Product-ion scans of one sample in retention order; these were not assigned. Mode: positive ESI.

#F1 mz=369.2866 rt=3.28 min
[369.289 999]
[324.327 368]
[351.263 28]
[163.023 14]
[57.077 14]

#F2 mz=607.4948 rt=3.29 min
[607.500 999]
[323.222 666]
[341.242 249]
[549.348 243]
[547.236 191]
[487.239 120]
[473.212 119]
[487.216 96]
[359.254 83]
[413.065 67]
[413.264 67]
[341.228 60]
[547.263 51]
[323.245 39]
[315.223 39]
[217.019 32]
[402.249 22]
[59.061 17]

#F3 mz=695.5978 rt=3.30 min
[351.309 999]
[411.048 480]
[217.018 259]
[695.591 237]
[635.487 171]
[350.306 139]
[411.253 36]
[351.066 33]

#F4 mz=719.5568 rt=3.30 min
[719.556 999]
[659.277 176]
[599.175 108]
[675.475 102]
[351.319 73]
[604.534 48]
[195.031 27]
[525.322 22]
[184.067 13]

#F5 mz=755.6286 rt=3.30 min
[411.049 999]
[695.509 713]
[217.017 634]
[411.238 369]
[738.632 180]
[719.559 89]
[669.469 86]
[265.816 54]
[329.237 40]
[696.446 29]
[695.258 29]
[59.065 25]

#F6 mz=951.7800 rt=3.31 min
[667.518 999]
[951.791 165]
[891.744 111]
[607.488 107]
[323.229 106]
[685.527 73]
[607.511 53]
[327.213 50]
[891.781 42]
[341.242 34]
[383.246 27]
[667.189 24]

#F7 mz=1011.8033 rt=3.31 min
[667.515 999]
[1011.817 789]
[727.453 124]
[667.557 92]
[951.716 87]
[727.520 82]
[951.782 79]
[443.267 43]
[383.248 40]
[951.700 31]
[327.244 28]

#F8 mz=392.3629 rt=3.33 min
[59.063 999]
[392.359 561]
[234.204 290]
[250.194 269]
[351.313 244]
[149.024 235]
[289.950 150]
[123.118 134]
[150.025 118]
[271.936 103]
[355.793 85]
[204.191 81]
[205.196 65]
[233.208 52]
[81.070 50]
[57.073 39]
[81.082 31]
[59.087 26]

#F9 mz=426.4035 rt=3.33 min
[426.407 999]
[59.063 612]
[391.352 131]
[409.309 119]
[409.276 89]
[384.279 87]
[366.382 85]
[366.360 56]
[325.252 53]
[101.061 30]

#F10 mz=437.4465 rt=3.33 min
[437.451 999]
[256.965 583]
[420.419 334]
[59.063 209]
[420.372 167]
[339.297 150]
[58.067 62]
[59.074 47]
[274.978 34]
[195.032 28]

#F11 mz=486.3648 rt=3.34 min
[427.299 999]
[486.358 730]
[340.002 165]
[100.117 125]
[212.229 78]
[128.957 41]
[426.303 37]

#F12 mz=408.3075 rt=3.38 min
[250.178 999]
[221.177 693]
[408.305 555]
[391.274 320]
[149.024 220]
[81.021 208]
[373.303 129]
[362.298 117]
[164.108 114]
[391.370 110]
[178.126 89]
[266.192 73]
[136.075 65]
[195.126 62]
[248.164 53]
[195.115 47]
[266.175 45]
[391.345 44]

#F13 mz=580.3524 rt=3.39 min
[195.035 999]
[184.074 213]
[186.075 117]
[580.345 96]
[116.967 72]
[562.324 63]
[562.418 63]
[104.109 61]

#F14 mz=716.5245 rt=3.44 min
[681.496 999]
[415.229 569]
[397.226 511]
[511.398 472]
[536.425 160]
[601.502 150]
[227.124 147]
[699.512 121]
[698.494 81]
[656.377 78]
[610.291 76]
[227.141 75]
[595.280 75]
[521.459 70]
[171.105 68]
[699.495 61]
[433.284 60]
[654.121 59]

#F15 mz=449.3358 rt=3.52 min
[449.335 999]
[59.063 868]
[195.033 260]
[212.976 124]
[238.950 111]
[431.368 109]
[127.015 107]
[183.040 93]
[201.055 93]
[194.959 91]
[256.962 84]
[389.241 77]
[386.989 77]
[128.958 74]
[298.973 68]
[275.249 65]
[255.091 63]
[324.946 47]

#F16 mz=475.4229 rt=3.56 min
[475.422 999]
[402.332 306]
[393.297 283]
[307.104 182]
[419.231 168]
[363.167 125]
[393.321 94]
[336.291 83]
[402.366 73]
[363.188 73]
[295.201 56]
[59.064 53]
[415.131 44]
[251.046 35]
[414.941 22]
[355.215 21]
[346.279 20]
[123.115 12]

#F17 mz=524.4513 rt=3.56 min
[524.448 999]
[507.419 547]
[339.283 137]
[313.311 116]
[489.392 109]
[489.072 102]
[464.268 85]
[177.114 76]
[489.370 73]
[339.297 60]
[419.262 54]
[451.215 42]
[231.073 40]
[133.087 38]
[85.104 32]
[59.064 30]
[462.265 28]
[195.124 27]

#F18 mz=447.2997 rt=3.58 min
[447.297 999]
[195.035 971]
[253.089 501]
[371.058 215]
[230.150 170]
[116.969 137]
[59.063 127]
[389.222 123]
[298.980 116]
[389.082 110]
[391.244 103]
[430.273 88]
[203.114 77]
[432.256 76]
[389.056 72]
[282.957 58]
[342.953 53]
[343.012 53]

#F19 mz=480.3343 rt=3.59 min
[480.337 999]
[463.398 401]
[281.050 214]
[223.063 171]
[451.292 124]
[463.379 114]
[133.085 107]
[355.077 92]
[339.295 80]
[177.115 76]
[331.215 74]
[297.086 56]
[220.972 49]
[239.150 38]
[127.075 28]
[255.902 26]
[207.040 23]
[89.057 15]

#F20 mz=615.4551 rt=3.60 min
[615.452 999]
[489.107 416]
[195.036 312]
[553.125 252]
[421.245 220]
[573.164 193]
[573.299 193]
[553.057 189]
[513.290 182]
[89.061 177]
[133.086 124]
[555.243 63]
[353.227 50]
[71.089 23]

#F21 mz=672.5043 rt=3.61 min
[672.499 999]
[399.237 510]
[637.460 504]
[467.373 363]
[483.366 323]
[227.127 194]
[381.230 168]
[171.098 82]
[655.467 34]
[611.247 33]
[483.398 29]
[612.292 22]
[655.489 19]
[399.266 18]
[313.274 16]
[654.178 11]
[637.430 11]
[628.227 11]

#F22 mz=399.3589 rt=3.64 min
[299.161 999]
[338.966 846]
[199.073 711]
[256.962 463]
[381.309 305]
[59.062 303]
[356.980 255]
[101.098 140]
[214.948 114]
[173.098 105]
[275.130 101]
[311.312 89]
[273.142 77]
[217.084 75]
[57.070 68]
[382.357 66]
[217.018 65]
[232.965 64]

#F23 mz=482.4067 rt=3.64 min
[482.405 999]
[283.176 611]
[464.350 319]
[465.377 234]
[133.086 140]
[177.108 73]
[89.061 68]
[441.294 52]
[283.041 48]
[195.056 30]
[195.035 27]
[373.089 24]
[239.151 23]
[195.122 23]
[223.066 21]
[465.411 20]
[446.432 20]

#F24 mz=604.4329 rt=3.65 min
[604.431 999]
[184.071 109]
[586.417 106]
[104.108 30]
[602.501 23]
[410.413 11]
[207.098 10]
[195.034 10]
[258.118 9]
[567.088 6]
[421.358 5]

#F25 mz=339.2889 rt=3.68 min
[251.237 999]
[279.232 792]
[339.286 501]
[158.996 479]
[98.978 239]
[219.016 202]
[219.053 130]
[177.007 115]
[256.955 112]
[256.970 86]
[159.033 80]
[174.941 63]
[297.232 62]
[307.266 58]
[297.244 57]
[279.039 57]
[237.078 51]
[195.032 45]

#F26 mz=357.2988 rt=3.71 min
[340.361 999]
[59.063 750]
[213.183 635]
[357.295 606]
[280.233 492]
[217.020 473]
[296.957 369]
[255.969 364]
[236.974 360]
[234.925 359]
[250.190 296]
[294.920 230]
[136.928 203]
[338.978 197]
[214.963 196]
[273.974 177]
[270.899 176]
[255.019 171]

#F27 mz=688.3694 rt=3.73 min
[688.360 999]
[671.334 897]
[551.280 358]
[431.225 287]
[511.245 153]
[395.205 151]
[105.071 139]
[549.266 128]
[415.227 116]
[263.118 100]
[403.212 100]
[285.169 84]
[483.360 78]
[303.170 68]
[551.304 67]
[653.451 61]
[119.051 47]
[271.134 43]

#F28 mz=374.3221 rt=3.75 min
[213.184 999]
[357.299 236]
[374.319 162]
[357.128 65]
[57.073 59]
[145.122 56]
[297.269 53]
[69.074 44]
[253.089 38]
[357.261 32]
[255.230 27]
[313.928 27]
[312.288 24]
[272.949 23]
[247.246 21]
[99.120 21]
[145.097 21]

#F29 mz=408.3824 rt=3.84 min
[149.023 999]
[391.282 553]
[408.384 543]
[391.355 365]
[167.034 178]
[279.160 89]
[195.124 89]
[390.372 58]
[57.075 50]
[391.388 50]
[320.291 40]
[109.109 39]
[133.089 34]
[331.254 32]
[95.090 26]
[337.311 24]
[303.937 23]

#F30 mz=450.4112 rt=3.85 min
[347.319 999]
[450.410 290]
[433.387 276]
[341.062 185]
[151.094 153]
[59.063 127]
[433.332 106]
[281.050 71]
[329.316 61]
[285.279 57]
[89.062 52]
[329.987 46]
[133.087 39]
[85.100 36]
[114.094 36]
[195.032 35]
[355.035 32]
[332.310 31]

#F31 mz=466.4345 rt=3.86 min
[449.208 999]
[294.313 924]
[195.047 846]
[449.157 428]
[59.062 388]
[199.180 380]
[337.225 371]
[431.198 280]
[449.378 143]
[407.303 136]

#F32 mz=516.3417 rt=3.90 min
[516.338 999]
[358.307 550]
[473.295 394]
[455.307 153]
[473.307 87]
[455.978 68]
[393.936 47]
[473.270 35]
[358.284 30]
[217.019 23]

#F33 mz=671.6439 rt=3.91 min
[336.327 999]
[671.645 569]
[319.300 497]
[477.438 389]
[301.289 151]
[654.479 62]
[254.248 45]
[165.164 43]
[627.311 37]
[184.171 31]
[476.424 27]
[149.133 26]
[221.224 25]
[195.035 24]
[59.064 21]

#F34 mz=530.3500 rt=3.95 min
[195.036 999]
[116.969 107]
[143.075 55]
[336.136 54]
[512.380 45]
[486.001 44]
[195.059 32]

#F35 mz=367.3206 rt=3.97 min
[59.062 999]
[309.044 886]
[307.266 659]
[263.019 457]
[220.972 367]
[247.007 233]
[173.077 169]
[306.938 156]
[219.007 132]
[149.020 121]
[195.034 117]
[281.027 99]
[104.993 96]
[350.221 92]
[340.083 91]
[220.992 88]
[307.017 87]
[109.105 83]

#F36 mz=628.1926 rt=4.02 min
[371.099 999]
[355.068 824]
[628.193 474]
[445.119 250]
[223.063 234]
[281.050 165]
[266.997 139]
[341.017 135]
[429.087 134]
[297.081 73]
[593.156 71]
[285.010 54]
[611.165 48]
[207.032 36]
[299.059 35]
[359.028 29]
[241.074 27]
[389.109 25]

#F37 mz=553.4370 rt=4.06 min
[59.064 999]
[491.281 628]
[536.447 328]
[493.210 315]
[371.048 137]
[217.018 104]

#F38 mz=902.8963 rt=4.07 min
[885.361 999]
[886.365 397]
[767.286 133]
[807.317 103]
[689.238 55]
[649.208 44]
[768.289 25]
[902.893 23]

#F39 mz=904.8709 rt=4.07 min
[887.369 999]
[885.363 193]
[886.364 66]
[769.291 64]
[888.372 56]
[809.323 56]
[904.866 45]
[768.288 30]
[691.242 23]
[889.374 20]

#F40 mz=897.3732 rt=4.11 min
[891.376 999]
[885.375 795]
[892.386 658]
[886.375 543]
[897.380 445]
[890.371 122]
[888.896 122]
[767.306 63]
[892.344 61]
[886.333 61]
[767.281 38]
[885.434 27]
[768.315 25]
[571.165 22]

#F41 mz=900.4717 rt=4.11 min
[892.374 999]
[891.377 864]
[893.373 559]
[885.358 178]
[883.322 178]
[601.514 37]

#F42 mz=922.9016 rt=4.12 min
[885.365 999]
[887.373 268]
[809.315 120]
[769.289 87]
[691.245 74]
[807.327 66]
[902.377 57]
[690.246 57]
[886.367 50]
[689.251 48]
[902.412 40]
[767.287 39]
[768.281 34]
[807.304 32]
[888.369 32]
[902.443 27]
[809.351 26]
[808.315 26]

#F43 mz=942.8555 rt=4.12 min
[904.337 999]
[942.863 656]
[552.410 467]
[885.363 434]
[807.321 71]
[767.304 59]
[59.064 34]
[552.446 33]
[912.832 32]
[907.365 32]

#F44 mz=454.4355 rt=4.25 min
[413.265 999]
[454.434 695]
[59.063 301]
[149.024 169]
[339.290 110]
[437.392 99]
[419.254 97]
[419.392 61]
[259.058 48]
[141.092 37]
[419.340 32]
[301.145 30]
[437.254 30]
[437.349 26]
[260.072 25]
[394.304 25]

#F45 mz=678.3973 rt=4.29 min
[678.396 999]
[618.364 117]
[618.395 97]
[515.269 75]
[618.175 70]
[503.297 42]
[559.281 33]
[528.211 32]
[192.959 26]
[104.107 25]
[634.271 24]
[634.084 12]
[549.227 11]

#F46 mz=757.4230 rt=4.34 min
[757.419 999]
[563.503 474]
[697.204 146]
[697.245 117]
[633.384 112]
[59.062 77]
[184.074 45]

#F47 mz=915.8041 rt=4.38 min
[915.804 999]
[577.320 422]
[811.694 237]
[517.474 97]
[238.995 66]
[59.063 63]
[413.267 58]
[855.561 56]
[217.016 50]
[383.272 50]
[503.450 43]
[383.290 42]
[871.493 37]
[855.375 37]
[855.606 19]
[253.094 15]
[517.461 14]

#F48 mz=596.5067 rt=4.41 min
[596.505 999]
[579.481 344]
[536.261 218]
[402.196 130]
[477.386 101]
[561.446 95]
[554.275 65]
[477.402 60]
[207.101 58]
[401.194 53]
[402.230 43]
[89.059 36]
[411.256 31]
[133.086 31]
[561.486 29]
[225.117 25]
[327.214 24]
[179.110 21]

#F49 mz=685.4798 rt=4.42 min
[491.454 999]
[685.472 152]
[503.453 104]
[625.318 73]
[281.057 72]
[430.099 48]
[622.241 33]
[503.468 32]
[418.362 31]
[356.069 25]
[625.268 25]
[418.377 20]

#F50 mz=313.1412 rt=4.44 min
[149.023 999]
[91.055 816]
[205.090 246]
[313.140 188]
[65.041 152]
[119.090 103]
[278.157 79]
[192.909 66]
[205.083 51]

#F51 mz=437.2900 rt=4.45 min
[377.273 999]
[256.965 250]
[395.279 237]
[316.898 202]
[274.978 147]
[377.036 147]
[59.066 117]
[316.977 108]
[395.287 90]
[316.886 81]
[256.947 49]
[244.971 47]

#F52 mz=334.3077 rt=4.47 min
[334.308 999]
[146.872 150]
[149.131 65]
[140.065 63]
[67.055 58]
[250.991 56]
[214.048 52]
[195.037 49]
[148.889 43]
[232.988 27]

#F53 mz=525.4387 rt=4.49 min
[525.433 999]
[465.283 127]
[340.297 109]

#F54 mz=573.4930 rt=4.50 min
[573.500 999]
[195.038 62]
[500.408 44]
[500.423 35]
[140.141 31]
[217.013 23]
[123.120 22]
[152.986 15]
[556.448 9]
[527.238 9]
[515.374 9]

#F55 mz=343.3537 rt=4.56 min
[238.999 999]
[105.036 279]
[163.070 174]
[163.084 130]

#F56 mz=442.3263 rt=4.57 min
[360.321 999]
[104.993 279]
[442.321 253]
[151.078 49]

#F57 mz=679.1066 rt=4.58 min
[339.345 999]
[340.348 969]
[338.341 322]
[341.352 320]
[323.322 128]
[322.321 101]
[304.309 61]
[305.313 44]
[321.312 38]
[324.320 37]
[306.319 24]
[303.301 22]

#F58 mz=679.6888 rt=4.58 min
[340.345 999]
[341.347 741]
[339.347 655]
[679.696 603]
[679.679 545]
[338.343 357]
[341.087 187]
[342.096 163]
[323.328 142]
[342.347 130]
[305.319 115]
[304.306 100]
[324.316 79]
[322.333 47]
[517.460 40]
[121.102 39]
[342.357 33]
[322.316 32]

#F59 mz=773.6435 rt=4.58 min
[436.308 999]
[773.639 632]
[376.287 104]
[394.304 54]
[454.315 38]

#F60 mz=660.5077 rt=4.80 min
[184.073 999]
[660.508 600]
[125.003 29]

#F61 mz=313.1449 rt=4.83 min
[149.024 999]
[91.056 751]
[313.149 319]
[205.094 116]
[239.065 84]
[194.130 50]
[205.076 26]

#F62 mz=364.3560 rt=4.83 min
[347.327 999]
[95.090 174]
[78.985 119]
[97.101 88]
[123.120 74]
[69.076 74]
[135.123 52]
[121.101 49]

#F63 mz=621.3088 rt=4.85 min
[621.305 999]
[509.184 342]
[565.244 254]
[501.322 86]
[453.111 82]
[335.180 81]
[279.113 55]
[519.342 50]
[500.922 49]
[453.136 35]
[453.166 35]
[245.003 34]
[223.048 33]
[271.207 27]
[565.218 26]
[231.079 25]
[433.146 11]

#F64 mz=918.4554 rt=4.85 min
[918.446 999]
[503.186 931]
[901.419 374]
[831.434 165]
[831.404 117]
[831.460 100]
[858.450 68]
[521.197 66]
[344.721 43]
[783.360 32]

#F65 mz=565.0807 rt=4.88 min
[371.053 999]
[195.035 264]
[329.006 143]
[565.081 77]
[310.992 48]
[547.418 39]
[353.046 21]
[268.947 21]

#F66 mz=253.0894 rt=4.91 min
[195.036 999]
[116.968 727]
[59.063 446]
[253.088 139]
[134.979 61]
[88.938 36]
[152.990 34]
[114.953 29]

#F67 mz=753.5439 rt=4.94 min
[517.472 999]
[237.085 224]
[195.035 82]
[184.071 61]
[335.116 47]
[559.487 45]
[59.065 29]
[444.374 20]

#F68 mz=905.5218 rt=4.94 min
[517.469 999]
[711.493 469]
[888.384 86]
[195.039 66]
[371.060 62]
[389.059 44]

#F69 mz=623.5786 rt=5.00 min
[623.577 999]
[371.051 365]
[547.531 210]
[59.064 205]
[286.247 111]
[337.275 66]
[195.037 63]
[503.445 60]
[371.074 57]
[429.249 56]
[286.262 45]
[547.521 42]
[116.968 39]
[429.328 31]

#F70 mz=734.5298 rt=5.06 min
[734.529 999]
[616.174 475]
[676.537 447]
[593.507 359]
[575.522 269]
[575.490 248]
[674.233 200]
[630.436 193]
[184.071 184]
[593.448 174]
[339.290 85]
[616.196 52]
[237.225 51]
[104.108 40]
[716.518 35]
[675.569 34]
[185.067 27]
[313.281 23]

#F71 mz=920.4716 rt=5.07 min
[920.466 999]
[505.195 626]
[532.486 595]
[531.477 513]
[505.216 374]
[726.503 279]
[833.453 255]
[833.405 147]
[389.060 121]
[796.430 115]
[523.207 93]
[630.439 77]
[531.501 70]
[532.465 47]
[195.041 28]
[67.017 17]

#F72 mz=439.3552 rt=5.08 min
[439.351 999]
[239.146 279]
[274.970 250]
[422.361 227]
[259.066 194]
[256.965 193]
[214.945 147]
[334.908 110]
[290.972 103]
[196.946 85]
[59.064 69]
[422.345 62]
[337.002 55]
[318.974 54]

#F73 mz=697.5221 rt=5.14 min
[697.519 999]
[638.448 262]
[514.456 186]
[503.457 71]
[430.363 10]
[534.353 9]
[534.372 9]
[637.471 8]
[474.470 6]
[146.981 6]

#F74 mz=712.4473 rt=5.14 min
[518.475 999]
[517.472 231]
[630.443 117]
[445.387 63]
[571.370 37]
[549.330 24]

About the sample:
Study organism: Mus musculus
Health: control
Genotype: db/m control
Material: Sciatic Nerve
Method: positive ion mode
Project: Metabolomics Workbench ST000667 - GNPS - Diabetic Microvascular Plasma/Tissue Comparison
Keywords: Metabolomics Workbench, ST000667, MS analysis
